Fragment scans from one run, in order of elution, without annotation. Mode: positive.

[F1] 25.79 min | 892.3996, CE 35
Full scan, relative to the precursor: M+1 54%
358.3935 122
430.9280 108
439.2892 174
629.4034 139
631.9081 103
662.5792 200
674.5118 377
699.4399 242
737.5371 847
762.1774 94
766.7316 109
770.2926 331
774.7835 84
777.8858 429
788.9376 377
793.7749 577
794.4084 272
802.7768 152
810.8265 438
811.5298 471
817.8745 999
832.9745 361
834.4044 153
848.4560 107
867.1152 165
869.9849 270
874.7589 426
875.4975 697

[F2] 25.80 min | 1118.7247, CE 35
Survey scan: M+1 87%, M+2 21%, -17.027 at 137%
663.5804 915
829.5283 434
965.9365 999
1086.8440 741

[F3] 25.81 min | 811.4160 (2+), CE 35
308.1834 25
456.3799 20
666.3364 145
667.3123 25
679.8856 139
680.4969 554
681.3822 42
723.0293 205
727.9674 71
736.7717 999
737.4448 320
788.3140 131
788.9474 132
793.5700 131
794.5799 35
802.1680 55
994.3877 22
995.3955 30
1065.5125 35
1066.6233 75
1067.5828 27
1164.4553 75
1165.5469 207
1166.6198 61
1221.3857 31
1222.4880 91
1223.4445 31

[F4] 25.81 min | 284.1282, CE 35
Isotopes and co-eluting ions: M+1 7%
147.0569 999

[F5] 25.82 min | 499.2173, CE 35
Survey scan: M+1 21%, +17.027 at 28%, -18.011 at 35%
173.1982 53
183.1763 60
187.0572 498
204.8851 156
211.8712 72
233.0937 675
245.1689 60
250.9633 72
307.1780 186
337.2029 86
354.8307 93
413.3331 109
419.3638 80
425.7937 75
427.4168 158
432.8852 63
438.2011 91
444.5412 245
446.1846 77
453.2558 386
460.2763 179
462.7383 286
469.1745 154
471.3918 80
481.1274 999
481.9544 434
490.1633 509
491.3747 228

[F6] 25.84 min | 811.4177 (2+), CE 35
308.2875 23
456.3235 22
666.1642 115
666.8592 42
680.3418 745
681.3925 49
722.8143 176
723.6355 56
727.8332 47
728.5236 39
736.7902 999
737.4645 345
788.4976 237
793.2134 55
793.8541 73
794.5162 38
802.4119 22
994.3448 25
995.2917 47
1065.4773 36
1066.4982 98
1067.5806 44
1164.5300 75
1165.4900 214
1166.5376 71
1221.5894 49
1222.5242 90
1223.5571 35

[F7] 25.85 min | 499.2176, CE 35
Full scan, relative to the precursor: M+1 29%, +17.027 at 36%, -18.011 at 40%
154.9914 46
184.2095 59
186.1831 86
187.1915 193
204.2619 75
205.2161 374
233.1504 999
235.2406 45
248.9530 83
251.2540 215
290.9062 138
307.1594 276
323.1692 58
337.2354 183
393.3803 173
399.2385 57
401.2064 51
417.2413 69
427.1742 68
439.2732 195
442.7909 171
444.6719 554
453.0557 226
462.7898 259
480.5246 745
481.2507 523
482.3300 171
490.1605 142

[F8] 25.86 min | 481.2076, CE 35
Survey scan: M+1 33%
189.0653 86
199.2254 58
205.2340 102
215.2532 151
231.1475 182
233.2328 429
275.1813 67
289.0680 249
289.9480 86
293.1990 52
301.2426 45
307.0930 43
336.8644 183
349.3885 81
359.2674 43
383.2502 82
400.7961 43
417.2989 554
427.1786 99
435.1438 693
437.4465 155
440.0820 254
445.3892 108
457.5601 311
463.1071 999
463.9769 160
466.0925 122
471.6803 61

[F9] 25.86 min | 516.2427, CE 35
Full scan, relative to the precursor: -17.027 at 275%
159.1988 109
187.1331 306
191.1664 24
205.2114 61
215.1203 69
231.0150 102
233.0971 999
248.8976 111
317.2508 47
323.2340 29
341.1839 52
427.0750 84
435.0829 76
445.2244 309
463.0703 847
480.3226 136
481.0309 189
498.9202 51

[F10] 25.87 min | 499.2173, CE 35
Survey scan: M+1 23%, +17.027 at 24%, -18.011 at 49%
156.9749 76
205.1401 42
215.0547 22
233.1143 488
250.9975 228
307.2502 51
317.1809 72
323.0395 111
329.0237 29
334.1085 37
359.2782 23
419.4211 33
427.0649 81
435.2072 36
437.3272 94
440.1895 35
444.7825 420
453.0377 145
457.9938 113
462.2135 41
463.0072 451
480.9962 999
483.2050 57
490.5681 93

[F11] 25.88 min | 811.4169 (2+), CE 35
308.1188 22
456.2823 24
665.8329 28
666.4990 126
679.9080 153
680.6033 457
723.0522 128
727.6556 32
728.5253 32
736.4117 184
737.0613 999
788.3078 150
788.9879 63
793.7251 117
802.2031 45
994.4637 23
995.3752 37
1065.4990 51
1066.4768 65
1164.5277 66
1165.5428 182
1166.4250 50
1222.4827 73
1223.5463 22

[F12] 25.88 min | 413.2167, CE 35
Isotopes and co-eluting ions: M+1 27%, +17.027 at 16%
170.9061 50
175.0302 29
195.1433 28
245.1763 55
255.1751 29
260.2661 66
268.2829 24
271.8920 119
280.9707 59
286.2548 37
295.3216 24
301.3150 94
309.3763 77
311.0906 29
314.1320 39
340.9155 44
343.9547 201
345.0134 999
349.0430 52
354.9897 29
362.2335 25
370.1442 39
381.0592 36
382.3579 45
394.3773 120
395.2659 533
396.3158 76
397.1218 59

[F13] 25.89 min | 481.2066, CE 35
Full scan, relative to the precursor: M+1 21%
178.2137 78
189.1315 66
225.1505 71
231.0418 291
232.7909 167
275.0001 40
289.2322 156
299.1565 143
300.8941 39
323.2484 47
341.2111 60
352.9210 73
354.3755 140
359.0754 77
367.1153 112
383.1716 142
391.1428 36
399.7117 95
409.2890 74
417.2496 99
419.3993 172
434.9693 999
439.9785 489
445.2196 164
447.9734 134
449.2225 84
457.4198 319
463.1159 610

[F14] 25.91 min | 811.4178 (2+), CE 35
308.1582 27
666.2648 92
666.9624 32
680.3985 483
722.8079 97
723.5355 31
728.1579 45
736.9069 999
737.9125 51
788.3257 146
788.9786 55
793.6812 68
802.1721 28
995.4756 34
1065.4287 33
1066.4248 57
1164.4967 68
1165.5131 169
1166.5499 46
1221.7294 35
1222.5826 36
1223.5610 24

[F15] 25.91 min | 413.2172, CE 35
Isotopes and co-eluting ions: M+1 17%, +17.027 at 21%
133.9359 41
134.9950 27
141.1252 29
199.8698 27
271.1663 102
292.9345 41
301.3774 214
306.3056 56
308.3451 48
314.1588 56
317.0414 135
329.0678 90
330.9259 33
338.2654 42
338.9913 32
343.6526 216
344.8793 999
354.2690 26
367.3918 45
370.8889 27
372.1353 30
377.2464 102
381.1491 225
382.3813 283
385.3476 77
389.2870 149
395.1635 752
398.2874 174

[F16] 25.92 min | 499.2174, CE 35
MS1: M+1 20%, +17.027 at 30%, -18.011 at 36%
215.1621 235
233.1494 384
242.9811 137
250.2668 114
294.8003 313
298.8797 184
303.1439 59
312.8412 66
315.0713 119
322.2336 463
337.2315 89
339.8904 69
355.0472 140
397.9060 148
419.3637 57
423.3693 142
426.2839 291
432.0170 153
436.3530 391
437.3627 146
444.8469 196
450.9615 73
453.2898 279
463.2091 80
467.1242 128
481.1562 999
482.1963 130
490.1773 142

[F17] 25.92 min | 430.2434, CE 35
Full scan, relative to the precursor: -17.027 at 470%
165.1786 83
176.9172 93
178.1536 49
187.2123 919
189.2127 112
193.2423 79
205.2104 163
215.1311 103
216.1436 73
231.2204 54
233.1456 962
237.2054 122
250.8670 354
258.2745 52
268.2756 60
271.9735 68
272.8276 72
284.2983 82
294.1615 54
315.6588 91
340.7054 127
349.0125 999
349.6755 51
365.9736 69
386.4510 258
407.9196 71
412.4159 724
421.3166 201

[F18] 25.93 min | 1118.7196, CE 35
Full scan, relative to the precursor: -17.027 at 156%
529.5421 195
530.2668 215
795.1042 579
944.6011 222
956.4491 460
976.5480 84
986.4473 460
1065.2175 999
1086.0898 618
1100.6891 341

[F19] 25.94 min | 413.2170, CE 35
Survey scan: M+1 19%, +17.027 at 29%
156.0389 87
157.0864 28
225.0972 85
226.2803 29
246.2531 32
253.1912 56
261.1708 62
284.8882 32
289.1372 88
295.0917 36
301.2066 29
304.1429 25
323.3817 49
335.2470 189
336.2408 31
339.2253 45
344.0869 538
344.8928 999
367.0774 81
377.1154 30
381.2226 167
382.3409 133
385.4157 73
395.2030 861
396.7642 440
398.9735 30
401.4923 151
404.0378 113

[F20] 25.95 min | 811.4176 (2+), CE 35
308.2449 25
611.8900 21
665.9272 49
666.5496 151
680.2319 587
681.0014 177
722.9259 167
727.7076 42
736.7680 999
737.5712 391
780.0679 20
788.5145 237
793.2595 35
794.0180 69
801.7056 35
802.4859 27
994.4223 22
995.4683 33
1065.4399 46
1066.4382 75
1067.3977 21
1164.3964 79
1165.4949 225
1166.5829 60
1221.5332 34
1222.4487 97
1223.5244 23

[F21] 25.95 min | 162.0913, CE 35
144.0842 999

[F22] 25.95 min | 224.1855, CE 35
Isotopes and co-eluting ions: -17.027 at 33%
165.1844 29
182.9536 481
193.1741 33
196.0704 30
196.9341 35
200.9079 28
207.1644 999
208.0735 493
210.1875 23

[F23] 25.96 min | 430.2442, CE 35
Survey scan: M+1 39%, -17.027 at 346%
165.1940 61
187.2422 891
205.1583 79
215.1546 234
233.0838 916
240.3037 41
247.9537 43
251.2689 85
255.0930 42
273.2998 222
325.1829 88
327.1890 52
347.0158 50
348.8918 999
349.7315 261
380.2379 51
381.1808 69
384.1803 71
386.0506 136
389.2158 80
398.0603 99
400.1815 53
400.9628 38
411.3335 69
412.3106 392
413.1855 111
418.7024 100
420.1852 82

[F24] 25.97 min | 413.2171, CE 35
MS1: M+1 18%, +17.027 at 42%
183.1900 128
222.0621 94
233.0226 101
237.2730 48
241.0793 86
262.1083 61
292.7613 54
301.1362 42
313.2690 117
315.0073 67
316.3025 58
319.1785 56
344.1340 201
344.9921 999
349.1842 88
351.3730 43
353.2289 106
355.8281 56
358.3242 53
359.1786 45
365.9987 58
376.8188 59
377.4243 45
381.1366 153
382.2574 44
393.7057 48
396.3057 142
404.1602 85

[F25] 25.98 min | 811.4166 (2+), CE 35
308.3171 33
666.4039 173
680.3528 652
681.4671 40
722.7778 148
723.4764 46
727.7315 34
728.3360 23
736.7325 999
737.3813 351
738.0811 47
780.3246 20
788.5039 253
793.5876 124
794.4522 50
995.5351 37
1065.3311 44
1066.4558 68
1067.3901 24
1164.4451 72
1165.4800 165
1166.5161 51
1221.4933 21
1222.5701 82
1223.5836 28

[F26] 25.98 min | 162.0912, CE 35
144.0868 999

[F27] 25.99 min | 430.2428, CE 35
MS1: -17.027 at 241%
145.1415 167
157.1177 46
161.1599 47
165.1718 137
177.1415 127
187.2025 999
215.9610 61
230.2207 67
233.2373 628
248.8888 103
250.8142 383
255.1532 76
273.1347 172
279.6987 128
308.2479 130
333.7132 103
349.2555 200
367.3378 65
381.2539 225
385.2494 152
386.3747 312
394.4366 303
397.0438 65
402.1079 82
412.2516 811
413.2361 177
421.0376 271
421.8919 114

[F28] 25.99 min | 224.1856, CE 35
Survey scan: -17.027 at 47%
154.1110 36
178.1560 37
183.0594 363
206.1313 56
207.1570 999
208.1548 339

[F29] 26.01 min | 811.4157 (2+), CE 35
308.2635 29
666.2469 118
666.9768 38
679.8311 91
680.5053 422
681.5565 24
722.7523 121
723.6072 60
728.2183 46
736.9112 999
737.8976 45
788.3166 134
789.0287 72
793.6634 90
794.5110 21
802.0991 35
994.4489 26
1065.4121 26
1066.4291 88
1164.4451 62
1165.5283 150
1166.5156 56
1221.4484 23
1222.4739 67
1223.4773 24

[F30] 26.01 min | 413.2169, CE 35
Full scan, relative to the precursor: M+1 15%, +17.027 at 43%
147.0499 35
200.0843 59
209.2317 40
211.2049 41
226.0613 151
227.1765 37
285.0495 46
295.2635 34
301.1149 65
318.0941 40
319.3365 40
324.9455 54
329.9439 40
343.8680 209
344.9955 999
348.3037 44
355.2025 39
364.2507 131
367.2751 210
368.1035 43
368.7467 36
371.0872 34
377.1191 80
381.3013 250
395.0807 636
395.8552 122
397.8976 34
404.3396 105

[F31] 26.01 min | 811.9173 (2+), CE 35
308.1758 24
666.1830 68
666.9442 122
680.1438 245
680.9123 449
682.0831 35
722.4837 36
723.4909 137
728.2567 44
728.8632 26
736.7241 443
737.4599 999
738.4164 32
788.9391 251
794.1457 104
802.5247 48
995.5115 25
996.4604 28
1065.4531 31
1066.4381 57
1067.4856 58
1164.4949 55
1165.5090 124
1166.5123 150
1167.5459 36
1221.6604 25
1222.5708 49
1223.4868 80

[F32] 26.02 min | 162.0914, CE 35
144.1139 999

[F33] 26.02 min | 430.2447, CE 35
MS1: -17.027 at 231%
137.1807 65
147.0543 103
152.1266 71
154.1500 57
165.0980 172
166.8278 60
175.0914 46
177.1416 69
187.2134 999
197.1999 49
205.1791 230
215.1934 77
233.2768 774
251.2750 127
268.2245 52
272.1645 67
273.2555 168
310.2082 48
349.3168 339
368.1305 90
383.8835 125
386.4198 287
394.4489 172
408.2152 109
412.4155 339
413.7361 179
417.8159 129
421.4768 48

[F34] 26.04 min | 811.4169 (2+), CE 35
308.2222 33
456.3038 20
665.7352 21
666.4716 166
680.3806 693
681.4296 55
722.9610 164
728.1162 59
728.8728 23
736.7957 999
737.4537 359
788.5320 279
793.6699 122
794.4719 26
801.8065 30
802.4805 25
994.4751 42
995.4053 26
1065.3944 38
1066.4622 75
1067.4949 23
1164.5518 83
1165.4746 189
1166.4987 51
1221.5474 39
1222.5388 88
1223.5720 29

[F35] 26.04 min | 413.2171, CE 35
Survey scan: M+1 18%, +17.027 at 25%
184.9476 67
226.2709 72
233.1190 72
248.0986 132
252.2076 94
261.9494 80
271.2239 138
272.1594 108
300.3455 62
301.2390 175
314.1799 80
315.1173 78
319.3655 139
326.9421 128
329.1293 105
343.9517 582
344.9412 999
349.2809 124
355.3206 90
356.2068 64
357.3878 71
363.1994 156
366.9775 95
376.9649 86
381.3854 364
394.1991 143
395.3578 885
404.7616 189

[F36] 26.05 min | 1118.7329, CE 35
795.3707 131
816.9175 194
921.1135 307
1040.9546 286
1058.0312 76
1073.3081 999
1074.1830 91
1099.9314 256

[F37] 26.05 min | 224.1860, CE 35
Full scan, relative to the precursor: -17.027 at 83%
159.0544 24
160.8901 65
164.9355 21
177.9841 40
183.0864 72
188.0936 37
188.9613 39
196.1864 66
197.0458 130
198.9724 33
206.0040 94
207.1554 999
208.1742 342
210.1449 50

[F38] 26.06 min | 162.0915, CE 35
144.1314 999

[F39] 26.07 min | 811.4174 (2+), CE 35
308.1385 26
666.1922 110
666.9370 22
671.3620 21
679.8331 62
680.4633 415
681.4488 25
722.9052 157
727.5760 27
728.3521 25
736.9918 999
788.3121 161
789.0106 82
793.6667 76
802.0740 43
1065.4470 34
1066.5006 57
1164.4509 73
1165.5051 147
1166.5012 51
1222.4071 71

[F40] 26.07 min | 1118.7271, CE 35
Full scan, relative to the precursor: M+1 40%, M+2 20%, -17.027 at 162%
373.3045 466
666.3286 471
1005.6096 671
1037.7163 999
1100.6036 158

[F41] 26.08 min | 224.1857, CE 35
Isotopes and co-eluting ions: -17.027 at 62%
161.0025 74
168.2186 30
176.8162 24
178.1549 32
183.0549 293
188.0672 24
188.9174 58
193.2361 45
197.0338 101
207.0983 999
208.1604 556
208.9293 35
210.0018 26

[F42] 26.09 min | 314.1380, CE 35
145.0951 72
177.0532 999

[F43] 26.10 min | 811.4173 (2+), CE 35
539.3456 22
665.6714 27
666.4084 110
667.0293 40
680.2073 512
681.0161 140
722.7514 128
723.5103 58
727.7401 33
728.5247 41
736.7706 999
737.4862 337
780.2026 23
787.9813 30
788.5912 203
793.2552 81
794.0011 67
801.7891 38
994.4539 27
995.4650 48
1065.3890 40
1066.4034 69
1164.4915 70
1165.5171 185
1166.4639 48
1221.7983 42
1222.6044 73
1223.6660 24

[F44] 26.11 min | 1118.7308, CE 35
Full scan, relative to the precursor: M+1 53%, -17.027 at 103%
711.9484 999
1036.8429 513

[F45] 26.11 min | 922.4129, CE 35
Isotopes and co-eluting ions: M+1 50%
367.3315 581
514.4525 139
557.4453 267
607.3572 480
677.9840 123
680.9955 264
721.5212 315
790.2302 762
797.1248 131
809.6257 183
810.4288 88
830.5067 128
841.3806 233
874.4426 273
904.3884 999

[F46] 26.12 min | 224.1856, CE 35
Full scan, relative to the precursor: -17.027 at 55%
158.8835 20
161.1217 35
178.0993 62
183.0105 293
189.0405 34
193.0827 34
197.0147 37
206.0162 70
207.1571 999
208.0933 286
210.0670 26

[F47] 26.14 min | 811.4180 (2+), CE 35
538.2964 26
666.3518 140
680.3677 612
681.4564 39
723.0153 170
728.1489 68
736.4244 257
737.0325 999
738.0040 65
788.5178 209
793.4184 49
794.0960 55
802.0927 51
994.4129 27
995.4311 32
1065.4226 45
1066.3823 83
1164.6868 102
1165.5654 169
1166.5334 45
1221.7301 40
1222.5610 91
1223.5282 29
1359.5367 27

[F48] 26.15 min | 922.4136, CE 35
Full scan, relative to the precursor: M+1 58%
261.1725 178
293.3036 999
459.6713 174
525.0284 199
663.2349 422
677.9446 333
681.2995 108
688.5882 571
764.9335 55
784.2449 233
790.0356 370
831.6901 901
849.2554 567
877.9565 548
886.5094 161
904.0691 461
905.6556 391
906.4977 61

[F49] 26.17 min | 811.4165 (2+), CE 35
456.2437 24
666.2205 109
666.9731 25
679.9133 111
680.5538 483
722.8147 109
723.6127 31
727.9388 38
728.6843 21
736.9048 999
737.9343 53
788.3036 147
789.1105 68
793.2855 39
793.9166 50
802.2357 30
994.3945 25
995.3818 35
1065.4829 38
1066.5330 55
1164.5371 91
1165.5063 141
1166.5460 52
1221.4797 27
1222.5210 66
1223.6412 31

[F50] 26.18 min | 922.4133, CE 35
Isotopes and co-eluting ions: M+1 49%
566.1006 517
592.2753 905
643.4570 160
646.3511 566
663.4871 217
678.0919 416
748.0463 289
779.4716 700
790.8772 703
841.1225 138
851.0203 370
883.2734 999
904.6008 251

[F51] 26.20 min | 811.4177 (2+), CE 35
665.6896 22
666.5056 119
680.4130 491
681.3286 31
722.9651 138
727.7951 45
728.5328 22
736.9413 999
737.9727 46
788.3272 146
789.0972 64
793.4518 48
794.1884 47
802.0580 42
995.4277 25
1065.3951 25
1066.4216 73
1164.5779 68
1165.5167 152
1166.5544 50
1222.4894 69
1223.4414 27

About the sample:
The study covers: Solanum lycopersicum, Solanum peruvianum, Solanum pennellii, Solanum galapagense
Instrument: LTQ-FT (Thermo Fisher Scientific)
This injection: organism: Solanum habrochaites; tissue: fruit; cultivar: LA1777
Project: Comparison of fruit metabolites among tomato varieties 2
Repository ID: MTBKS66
